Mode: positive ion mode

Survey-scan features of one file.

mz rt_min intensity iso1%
158.011 6.39 1.5e1 -
125.975 6.39 5.1e0 -
101.510 6.39 4.1e0 -
110.022 6.41 2.1e1 -
156.967 6.41 1.2e1 -
142.974 6.41 7.1e0 -
113.022 6.41 5.1e0 -
187.966 6.42 5.8e0 -
143.002 6.42 4.1e0 -
114.968 6.43 9.1e0 -
303.890 6.43 9.1e0 -
111.520 6.43 5.4e0 -
115.966 6.44 1.6e1 -
163.941 6.44 3.0e0 -
171.145 6.44 3.0e0 -
113.016 6.45 5.1e0 -
183.992 6.45 2.0e0 -
112.015 6.47 2.5e1 -
110.019 6.48 2.3e1 -
169.985 6.48 2.0e1 -
149.956 6.48 7.1e0 -
109.024 6.49 2.0e0 -
111.523 6.49 1.8e1 -
895.266 6.49 2.0e0 -
204.966 6.49 2.0e0 -
145.944 6.50 1.3e1 -
124.956 6.51 4.1e0 -
182.981 6.52 1.6e1 -
112.019 6.53 3.2e1 -
100.510 6.53 2.0e1 -
195.907 6.54 3.0e0 -
201.018 6.55 8.0e0 -
142.982 6.55 5.1e0 -
529.165 6.55 2.0e0 -
139.020 6.56 4.1e0 -
102.507 6.56 3.0e0 -
241.888 6.58 1.2e1 -
117.936 6.58 1.0e1 -
195.907 6.58 3.0e0 -
110.023 6.60 2.1e1 -
115.971 6.60 1.3e1 -
117.970 6.60 5.1e0 -
800.341 6.60 4.1e0 -
169.982 6.60 1.9e1 -
145.934 6.60 1.2e1 -
167.980 6.60 3.0e0 -
112.518 6.61 8.1e0 -
112.018 6.62 2.9e1 -
129.050 6.62 3.0e0 -
213.895 6.62 3.0e0 -
100.954 6.63 4.1e0 -
100.509 6.65 1.3e1 -
176.988 6.65 4.1e0 -
111.987 6.66 2.2e1 -
154.993 6.66 2.0e1 -
115.964 6.66 1.9e1 -
139.989 6.66 1.6e1 -
159.971 6.66 1.8e1 -
117.962 6.66 7.2e0 -
158.005 6.67 1.5e1 -
100.012 6.67 9.1e0 -
126.959 6.69 8.1e0 -
129.959 6.69 5.1e0 -
124.948 6.69 2.0e0 -
241.889 6.71 1.2e1 -
130.007 6.71 7.1e0 -
111.522 6.71 1.0e1 -
102.036 6.71 5.1e0 -
111.984 6.73 2.0e1 -
159.965 6.73 1.1e1 -
112.523 6.73 7.6e0 -
100.960 6.73 2.0e0 -
110.023 6.74 2.5e1 -
171.998 6.75 1.6e1 -
102.015 6.75 7.1e0 -
113.018 6.76 9.3e0 -
110.517 6.76 3.0e0 -
111.987 6.77 2.3e1 -
147.964 6.77 4.1e0 -
217.852 6.79 3.0e0 -
115.968 6.80 2.4e1 12
154.996 6.80 2.0e1 -
143.965 6.81 1.0e1 -
243.894 6.81 4.1e0 -
182.185 6.81 4.1e0 -
241.888 6.82 1.0e1 -
149.024 6.82 5.1e0 -
112.963 6.82 1.9e1 -
100.508 6.82 1.3e1 -
102.090 6.82 7.1e0 -
176.973 6.82 6.1e0 -
184.989 6.83 9.4e0 -
145.935 6.84 1.7e1 -
129.957 6.84 5.1e0 -
110.019 6.85 2.5e1 -
169.979 6.85 1.9e1 -
142.962 6.87 4.6e0 -
126.953 6.87 3.0e0 -
163.963 6.88 2.0e0 -
111.983 6.88 2.6e1 -
117.967 6.89 7.2e0 -
139.023 6.89 4.1e0 -
102.017 6.90 1.0e1 -
187.962 6.90 9.1e0 -
101.056 6.91 3.0e0 -
159.963 6.92 1.9e1 -
184.990 6.93 1.2e1 -
102.091 6.93 6.9e0 -
127.968 6.94 5.1e0 -
154.989 6.95 2.0e1 -
112.954 6.95 8.0e0 -
158.005 6.96 2.0e1 -
236.948 6.96 9.1e0 -
101.073 6.96 3.0e0 -
599.315 6.97 2.2e1 -
171.995 6.97 1.7e1 -
124.966 6.97 3.0e0 -
112.294 6.97 2.0e0 -
143.956 6.98 1.4e1 -
494.816 6.99 3.0e0 -
303.891 7.00 1.1e1 -
165.987 7.00 5.1e0 -
110.024 7.03 2.3e1 -
110.517 7.04 3.0e0 -
110.020 7.07 2.6e1 -
208.948 7.07 1.0e1 -
645.295 7.07 4.1e0 -
112.019 7.08 3.3e1 -
138.988 7.08 2.0e0 -
102.014 7.09 9.1e0 -
159.968 7.09 1.6e1 -
121.965 7.09 4.1e0 -
130.012 7.10 9.1e0 -
100.013 7.11 5.1e0 -
121.101 7.12 5.1e0 -
102.093 7.12 4.1e0 -
352.227 7.13 1.7e1 -
137.982 7.13 8.1e0 -
184.984 7.14 1.4e1 -
391.273 7.14 3.0e0 -
432.942 7.14 3.0e0 -
138.962 7.14 2.0e0 -
101.069 7.15 3.0e0 -
406.142 7.15 2.0e0 -
159.113 7.15 1.1e1 -
165.988 7.15 4.1e0 -
139.995 7.16 1.3e1 -
177.135 7.16 1.0e1 -
384.161 7.16 7.1e0 -
109.024 7.16 3.0e0 -
176.979 7.16 3.0e0 -
715.193 7.17 2.0e0 -
114.082 7.18 3.0e0 -
124.957 7.19 5.1e0 -
169.981 7.20 1.6e1 -
159.965 7.20 1.3e1 -
158.005 7.21 1.7e1 -
130.017 7.22 8.3e0 -
262.861 7.22 2.0e0 -
126.954 7.23 6.3e0 -
139.991 7.24 1.4e1 -
143.043 7.24 5.1e0 -
101.074 7.25 3.0e0 -
236.944 7.26 9.1e0 -
102.089 7.26 7.1e0 -
112.520 7.26 7.1e0 -
139.023 7.26 4.8e0 -
141.002 7.26 9.1e0 -
111.521 7.27 1.6e1 -
241.887 7.27 1.5e1 -
497.129 7.27 6.1e0 -
100.012 7.27 4.1e0 -
111.985 7.28 3.0e1 -
156.971 7.28 1.5e1 -
135.085 7.28 4.1e0 -
115.965 7.29 1.9e1 -
303.882 7.29 1.4e1 -
102.511 7.30 5.1e0 -
274.869 7.30 3.0e0 -
113.016 7.31 1.0e1 -
102.032 7.31 5.2e0 -
160.964 7.31 3.0e0 -
154.998 7.34 2.2e1 -
158.003 7.34 1.9e1 -
124.957 7.34 5.1e0 -
102.507 7.34 3.0e0 -
169.983 7.35 1.9e1 -
130.009 7.35 7.1e0 -
144.985 7.35 5.1e0 -
159.967 7.37 1.7e1 -
137.989 7.37 1.0e1 -
100.510 7.37 1.9e1 -
100.958 7.37 3.0e0 -
141.005 7.38 6.1e0 -
139.029 7.38 3.0e0 -
103.096 7.38 2.0e0 -
126.961 7.39 7.1e0 -
114.970 7.40 1.4e1 -
111.982 7.41 2.7e1 -
113.022 7.42 1.0e1 -
